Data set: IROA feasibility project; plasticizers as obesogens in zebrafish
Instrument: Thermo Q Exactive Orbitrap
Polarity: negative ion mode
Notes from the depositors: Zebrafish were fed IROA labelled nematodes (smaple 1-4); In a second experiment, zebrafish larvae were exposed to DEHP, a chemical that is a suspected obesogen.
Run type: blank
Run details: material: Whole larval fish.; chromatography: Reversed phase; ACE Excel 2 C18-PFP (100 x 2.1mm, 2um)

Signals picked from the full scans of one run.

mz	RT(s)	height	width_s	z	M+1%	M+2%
84.008	4	2.3e5	3	-	-	-
88.004	5	1.0e6	3	-	-	-
83.025	5	6.5e5	2	-	-	-
188.913	5	3.6e5	1	-	-	-
232.902	5	3.3e5	1	1	6	-
103.003	5	2.0e5	6	-	-	-
100.004	9	6.6e5	32	-	-	-
72.993	9	3.7e5	32	-	-	-
85.004	9	4.9e5	5	-	-	-
85.004	10	4.7e5	2	-	-	-
118.998	21	3.4e5	32	-	-	-
90.992	23	2.5e5	33	1	4	-
116.983	30	2.4e6	32	-	-	-
88.988	32	2.8e7	33	-	-	-
89.991	33	6.3e5	33	-	-	-
220.939	34	3.3e5	32	-	-	-
202.941	34	8.2e5	4	1	5	-
168.836	35	3.6e5	3	-	-	-
170.833	35	5.0e5	3	1	7	79
176.961	35	2.8e5	4	1	2	-
91.003	35	2.2e6	37	-	-	-
178.978	35	1.1e6	4	1	4	-
206.972	35	2.4e5	5	-	-	-
240.896	36	2.5e5	3	1	6	62
218.946	36	7.0e5	3	1	5	-
262.935	36	5.1e5	3	1	8	1
216.930	36	2.0e5	3	-	-	-
174.956	36	3.9e6	3	1	3	1
306.926	36	1.2e6	3	1	8	-
146.961	36	6.2e5	3	-	-	-
172.940	36	3.9e5	3	1	4	-
304.914	36	3.4e5	2	1	8	-
154.933	36	2.2e5	3	-	-	-
164.927	36	2.1e5	3	-	-	-
158.979	36	4.2e5	3	-	-	-
299.859	37	4.3e5	1	1	5	-
330.822	37	2.9e5	1	-	-	-
150.983	37	2.3e5	5	-	-	-
242.943	37	7.7e5	2	1	4	2
259.876	37	5.6e5	1	-	-	-
274.352	37	3.2e5	1	-	-	-
240.928	37	3.1e5	3	-	-	-
110.970	37	1.9e6	2	1	3	-
310.931	37	3.8e5	1	-	-	-
228.960	37	3.2e5	2	1	6	-
308.915	37	2.0e5	1	-	-	-
200.965	37	4.3e6	2	1	5	2
156.975	37	2.3e6	2	1	4	-
312.942	37	1.1e6	1	1	9	-
378.919	37	4.4e5	2	1	7	14
84.990	37	4.0e5	2	-	-	-
514.895	37	2.6e5	1	-	-	-
268.953	37	2.4e5	2	-	-	-
128.981	37	2.0e5	2	-	-	-
582.886	37	1.8e5	1	-	-	-
246.944	37	1.5e6	2	1	5	-
424.920	37	7.8e5	1	1	11	5
290.935	37	5.1e5	2	-	-	-
446.902	37	4.6e5	2	1	11	-
224.963	37	4.2e5	2	1	7	-
536.897	37	4.0e5	1	1	12	-
380.903	37	3.3e5	2	1	7	-
358.921	37	2.8e5	2	1	7	12
314.933	38	1.5e6	2	-	-	-
382.921	38	5.3e5	2	-	-	-
450.907	38	5.0e5	2	-	-	-
648.876	38	4.1e5	1	1	15	33
448.892	38	2.6e5	2	1	14	-
516.878	38	2.3e5	2	1	22	-
518.896	38	4.6e5	2	1	17	-
586.880	38	4.3e5	2	1	22	-
334.923	38	3.4e5	2	1	10	-
584.867	38	1.9e5	2	-	-	-
652.851	38	1.8e5	2	-	-	-
722.859	38	3.6e5	2	1	60	-
858.834	38	2.7e5	2	1	72	-
654.866	38	4.2e5	2	1	35	-
827.357	38	2.0e5	1	2	86	-
791.851	38	1.9e5	2	-	-	-
757.860	38	1.8e5	2	-	-	-
588.894	39	4.7e6	2	1	11	5
656.881	39	2.9e6	2	1	12	4
724.872	39	2.7e6	2	1	12	3
792.856	39	2.1e6	1	1	13	3
860.843	39	1.4e6	1	1	16	4
928.837	39	9.9e5	1	1	15	-
758.870	39	9.7e5	1	1	13	-
826.850	39	7.4e5	1	1	23	-
894.842	39	5.9e5	1	1	12	-
690.881	39	5.6e5	1	1	9	-
96.960	39	5.3e5	1	-	-	-
254.916	39	3.4e5	1	-	-	-
793.364	39	2.8e5	1	2	101	-
725.372	39	2.7e5	1	2	123	-
322.902	39	2.6e5	1	-	-	-
186.930	39	2.5e5	1	-	-	-
996.821	39	2.5e5	1	-	-	-
759.366	39	2.2e5	1	2	56	-
164.947	39	2.2e5	1	-	-	-
861.347	39	2.2e5	1	2	107	-
112.985	39	4.2e7	2	1	2	1
248.960	39	1.7e7	2	1	5	1
316.946	39	1.3e7	2	1	5	2
384.936	39	8.8e6	2	1	7	3
180.972	39	8.1e6	2	1	4	1
452.921	39	7.8e6	2	1	8	3
520.909	39	6.0e6	2	1	10	4
646.858	39	1.0e6	1	-	-	-
787.841	39	4.0e5	1	-	-	-
306.918	39	5.5e6	1	1	5	32
374.907	39	3.3e6	1	-	-	-
442.892	39	2.4e6	1	-	-	-
510.879	39	1.7e6	1	-	-	-
578.872	39	1.4e6	1	-	-	-
376.903	39	9.7e5	1	-	-	-
568.839	39	9.2e5	1	-	-	-
444.892	39	8.5e5	1	-	-	-
502.849	39	7.8e5	1	-	-	-
512.878	39	6.7e5	1	-	-	-
580.866	39	5.0e5	1	-	-	-
304.904	39	3.9e5	1	-	-	-
236.916	39	2.9e5	1	-	-	-
148.944	39	2.1e5	1	-	-	-
238.931	39	5.6e6	1	1	3	33
170.944	39	2.5e6	1	-	-	-
364.878	39	2.0e6	1	-	-	-
432.864	39	1.4e6	1	-	-	-
366.873	39	1.3e6	1	-	-	-
500.855	39	1.1e6	1	-	-	-
490.823	39	8.7e5	1	-	-	-
492.820	39	8.7e5	1	-	-	-
434.861	39	8.6e5	1	-	-	-
172.941	39	8.4e5	1	-	-	-
550.779	39	6.4e5	1	-	-	-
560.809	39	6.4e5	1	-	-	-
146.946	39	6.4e5	1	-	-	-
558.812	39	6.3e5	1	-	-	-
548.784	39	5.0e5	1	-	-	-
294.874	39	1.9e5	1	-	-	-
296.889	40	4.5e6	1	1	4	65
228.903	40	3.8e6	1	-	-	-
230.900	40	2.6e6	1	-	-	-
354.849	40	1.6e6	1	-	-	-
356.846	40	1.5e6	1	-	-	-
424.833	40	9.2e5	1	-	-	-
422.838	40	9.2e5	1	-	-	-
482.790	40	8.4e5	1	-	-	-
480.795	40	7.1e5	1	-	-	-
540.752	40	7.1e5	1	-	-	-
608.738	40	6.0e5	1	-	-	-
600.706	40	5.5e5	1	-	-	-
416.801	40	5.2e5	1	-	-	-
358.843	40	5.0e5	1	-	-	-
484.788	40	4.7e5	1	-	-	-
300.883	40	4.5e5	1	-	-	-
542.749	40	4.1e5	1	-	-	-
610.736	40	4.0e5	1	-	-	-
538.755	40	4.0e5	1	-	-	-
666.699	40	3.9e5	1	-	-	-
606.742	40	3.3e5	1	-	-	-
426.828	40	3.0e5	1	-	-	-
284.845	40	3.0e5	1	-	-	-
596.714	40	2.9e5	1	-	-	-
476.758	40	2.2e5	1	-	-	-
102.956	40	1.8e7	2	1	1	39
286.862	40	5.1e6	1	1	3	101
290.855	40	1.6e6	1	-	-	-
472.762	40	1.0e6	1	-	-	-
414.803	40	9.6e5	1	-	-	-
588.678	40	8.2e5	1	-	-	-
590.676	40	7.6e5	1	-	-	-
412.807	40	7.2e5	1	-	-	-
530.721	40	7.2e5	1	-	-	-
474.762	40	6.6e5	1	-	-	-
532.720	40	6.4e5	1	-	-	-
598.707	40	6.3e5	1	-	-	-
470.765	40	5.9e5	1	-	-	-
232.896	40	4.5e5	1	-	-	-
658.665	40	4.2e5	1	-	-	-
656.667	40	3.8e5	1	-	-	-
592.673	40	3.6e5	1	-	-	-
706.595	40	3.0e5	1	-	-	-
586.689	40	2.8e5	1	-	-	-
534.713	40	2.8e5	1	-	-	-
716.623	40	2.7e5	1	-	-	-
708.592	40	2.3e5	1	-	-	-
292.853	40	2.2e5	1	-	-	-
832.537	40	1.9e5	1	-	-	-
160.915	40	2.3e6	2	-	-	-
346.817	40	2.0e6	1	-	-	-
344.819	40	1.6e6	1	-	-	-
162.913	40	1.5e6	2	-	-	-
222.868	40	1.4e6	2	-	-	-
462.737	40	1.4e6	2	-	-	-
178.978	40	1.3e6	1	-	-	-
580.646	40	1.2e6	2	1	11	62
464.730	40	1.1e6	2	-	-	-
404.776	40	1.0e6	2	-	-	-
348.813	40	1.0e6	1	-	-	-
520.695	40	9.4e5	2	-	-	-
406.772	40	7.5e5	2	-	-	-
402.779	40	7.5e5	2	-	-	-
460.737	40	7.1e5	2	-	-	-
648.633	40	4.6e5	1	-	-	-
206.973	40	4.5e5	1	-	-	-
636.610	40	4.1e5	2	1	38	-
646.641	40	3.9e5	1	-	-	-
144.904	40	3.6e5	1	-	-	-
650.632	40	3.4e5	1	-	-	-
528.727	40	3.4e5	1	-	-	-
576.656	40	3.0e5	2	-	-	-
700.564	40	2.4e5	1	-	-	-
350.812	40	2.4e5	1	-	-	-
164.909	40	2.3e5	2	-	-	-
152.978	40	2.3e5	1	-	-	-
824.508	40	2.2e5	1	-	-	-
408.771	40	2.2e5	2	-	-	-
764.554	40	2.0e5	1	-	-	-
704.597	40	2.0e5	1	-	-	-
672.600	40	1.8e5	1	1	67	-
218.874	40	4.6e6	2	-	-	-
220.871	40	4.3e6	2	-	-	-
578.654	40	1.0e6	2	-	-	-
522.689	40	8.8e5	2	-	-	-
466.727	40	4.6e5	2	-	-	-
524.687	40	4.2e5	2	-	-	-
814.482	40	4.2e5	2	-	-	-
518.697	40	3.7e5	2	-	-	-
170.834	40	3.3e5	2	-	-	-
698.563	40	3.1e5	2	-	-	-
633.592	40	2.8e5	2	1	65	72
816.472	40	2.7e5	1	-	-	-
694.571	40	2.2e5	2	-	-	-
584.641	40	2.2e5	2	-	-	-
172.831	40	2.1e5	2	-	-	-
605.612	40	2.1e5	1	-	-	-
134.875	40	1.9e5	1	-	-	-
136.872	40	1.9e5	1	-	-	-
668.584	40	1.9e5	1	-	-	-
642.601	40	1.9e5	1	-	-	-
278.830	40	1.0e7	2	1	1	49
276.832	40	7.9e6	2	1	1	-
336.788	40	3.4e6	2	-	-	-
454.704	40	2.1e6	2	-	-	-
512.663	40	1.5e6	2	1	15	66
282.823	40	1.0e6	2	-	-	-
392.750	40	7.9e5	2	-	-	-
340.783	40	7.2e5	2	-	-	-
638.606	40	6.1e5	2	1	28	74
690.531	40	4.4e5	2	-	-	-
696.568	40	3.8e5	2	-	-	-
812.487	40	3.4e5	2	-	-	-
662.574	40	2.9e5	2	-	-	-
604.615	40	2.8e5	1	-	-	-
745.490	40	2.7e5	2	-	-	-
571.616	40	2.4e5	2	-	-	-
168.836	40	2.3e5	2	-	-	-
663.568	40	2.3e5	2	-	-	-
603.616	40	2.2e5	1	-	-	-
693.550	40	2.0e5	2	-	-	-
609.630	40	1.9e5	1	-	-	-
669.585	40	1.8e5	1	-	-	-
756.523	40	1.8e5	1	-	-	-
452.706	40	2.3e6	2	-	-	-
338.784	40	2.2e6	2	-	-	-
334.792	40	2.0e6	2	-	-	-
568.621	40	1.5e6	2	1	18	-
394.747	40	1.5e6	2	-	-	-
572.615	40	1.5e6	2	-	-	-
510.666	40	1.4e6	2	1	16	-
396.744	40	1.4e6	2	-	-	-
456.702	40	1.1e6	2	-	-	-
450.707	40	1.1e6	2	-	-	-
802.457	40	7.8e5	2	-	-	-
686.539	40	6.9e5	2	1	46	104
574.613	40	6.5e5	2	-	-	-
626.581	40	4.6e5	2	-	-	-
508.670	40	4.2e5	2	-	-	-
599.600	40	3.3e5	2	-	-	-
627.579	40	3.3e5	2	-	-	-
600.596	40	3.1e5	2	-	-	-
922.363	40	2.4e5	2	-	-	-
717.515	40	2.4e5	2	1	44	-
575.636	40	2.2e5	1	-	-	-
624.562	41	6.3e5	2	-	-	-
595.585	41	5.4e5	2	-	-	-
657.557	41	4.1e5	2	-	-	-
458.698	41	3.3e5	2	-	-	-
744.497	41	3.3e5	2	-	-	-
658.555	41	3.3e5	2	-	-	-
689.531	41	2.6e5	2	-	-	-
862.406	41	2.5e5	2	-	-	-
921.364	41	2.1e5	1	-	-	-
924.367	41	1.9e5	2	-	-	-
720.524	41	1.8e5	1	-	-	-
692.534	41	1.8e5	1	-	-	-
570.619	41	2.0e6	2	-	-	-
628.578	41	9.1e5	2	1	46	82
398.742	41	5.7e5	2	-	-	-
594.586	41	5.6e5	2	-	-	-
566.626	41	5.2e5	2	-	-	-
507.648	41	4.5e5	2	-	-	-
746.494	41	3.8e5	2	1	54	61
829.413	41	3.7e5	1	1	66	57
516.654	41	3.7e5	2	-	-	-
659.556	41	3.3e5	2	-	-	-
916.344	41	3.0e5	2	1	57	-
801.437	41	2.8e5	2	-	-	-
769.461	41	2.8e5	1	-	-	-
864.411	41	2.7e5	2	-	-	-
804.449	41	1.0e6	2	1	16	77
506.618	41	7.4e5	1	-	-	-
653.544	41	6.6e5	2	-	-	-
654.540	41	6.6e5	2	-	-	-
652.544	41	6.1e5	2	-	-	-
625.560	41	6.1e5	2	-	-	-
623.566	41	5.9e5	2	-	-	-
655.539	41	5.1e5	2	-	-	-
593.586	41	4.7e5	2	-	-	-
712.502	41	3.3e5	2	1	68	-
858.391	41	3.1e5	2	1	65	-
860.407	41	2.8e5	1	-	-	-
918.362	41	2.6e5	1	-	-	-
660.550	41	2.3e5	2	-	-	-
832.426	41	2.3e5	2	-	-	-
974.300	41	2.2e5	2	1	51	70
716.514	41	2.1e5	2	-	-	-
915.346	41	2.0e5	1	-	-	-
715.514	41	1.9e5	1	-	-	-
92.928	41	5.7e7	3	-	-	-
94.924	41	3.8e7	3	-	-	-
683.518	41	5.1e5	2	-	-	-
596.579	41	4.6e5	2	1	57	-
797.426	41	4.5e5	1	-	-	-
741.480	41	4.2e5	2	-	-	-
808.441	41	3.9e5	1	-	-	-
739.473	41	3.8e5	2	-	-	-
742.476	41	3.7e5	2	1	76	-
684.536	41	3.5e5	2	-	-	-
685.518	41	2.9e5	2	-	-	-
565.605	41	2.7e5	2	-	-	-
601.592	41	2.7e5	2	-	-	-
770.451	41	2.4e5	2	-	-	-
96.922	41	6.4e6	3	-	-	-
156.878	41	5.6e5	3	-	-	-
799.435	41	3.7e5	2	-	-	-
771.456	41	3.3e5	2	-	-	-
828.407	41	3.2e5	2	-	-	-
711.503	41	3.0e5	2	-	-	-
509.643	41	2.1e5	2	-	-	-
803.444	41	2.0e5	2	-	-	-
530.613	41	1.9e5	2	-	-	-
627.563	42	2.0e5	1	-	-	-
533.607	42	1.8e5	1	-	-	-
208.846	42	8.9e6	3	-	-	-
272.794	42	6.6e6	3	-	-	-
212.839	42	6.1e6	3	-	-	-
154.881	42	5.3e6	3	-	-	-
214.837	42	1.3e6	3	-	-	-
274.792	42	1.1e6	3	-	-	-
825.395	42	7.5e5	2	1	70	48
972.295	42	4.8e5	2	-	-	-
968.298	42	4.6e5	2	1	62	-
704.489	42	3.3e5	2	-	-	-
909.346	42	3.2e5	1	-	-	-
615.554	42	3.2e5	1	-	-	-
908.346	42	3.2e5	2	-	-	-
762.451	42	2.7e5	2	-	-	-
971.291	42	2.7e5	2	-	-	-
703.487	42	1.8e5	1	-	-	-
268.800	42	3.1e7	3	-	-	-
270.799	42	2.0e7	3	-	-	-
266.803	42	1.9e7	3	-	-	-
150.887	42	1.5e7	3	-	-	-
152.884	42	1.5e7	3	-	-	-
560.591	42	6.5e6	2	-	-	-
562.586	42	5.4e6	2	1	6	56
558.595	42	4.2e6	2	1	12	-
794.424	42	4.0e6	2	1	23	84
618.549	42	3.4e6	2	1	53	94
678.503	42	3.0e6	2	1	36	66
792.422	42	2.7e6	2	1	33	-
676.507	42	2.4e6	2	1	59	-
798.419	42	2.0e6	2	-	-	-
440.681	42	1.9e6	2	-	-	-
648.530	42	1.9e6	2	-	-	-
622.542	42	1.9e6	2	-	-	-
649.526	42	1.7e6	2	-	-	-
647.529	42	1.7e6	2	-	-	-
736.467	42	1.5e6	2	1	71	80
650.523	42	1.5e6	2	1	60	31
591.566	42	1.4e6	1	-	-	-
556.597	42	1.3e6	2	1	9	-
790.426	42	1.3e6	2	1	28	-
617.550	42	1.1e6	2	-	-	-
566.580	42	1.1e6	2	-	-	-
501.633	42	1.1e6	1	-	-	-
854.375	42	1.1e6	2	1	43	57
503.630	42	1.0e6	2	-	-	-
674.514	42	1.0e6	2	1	58	-
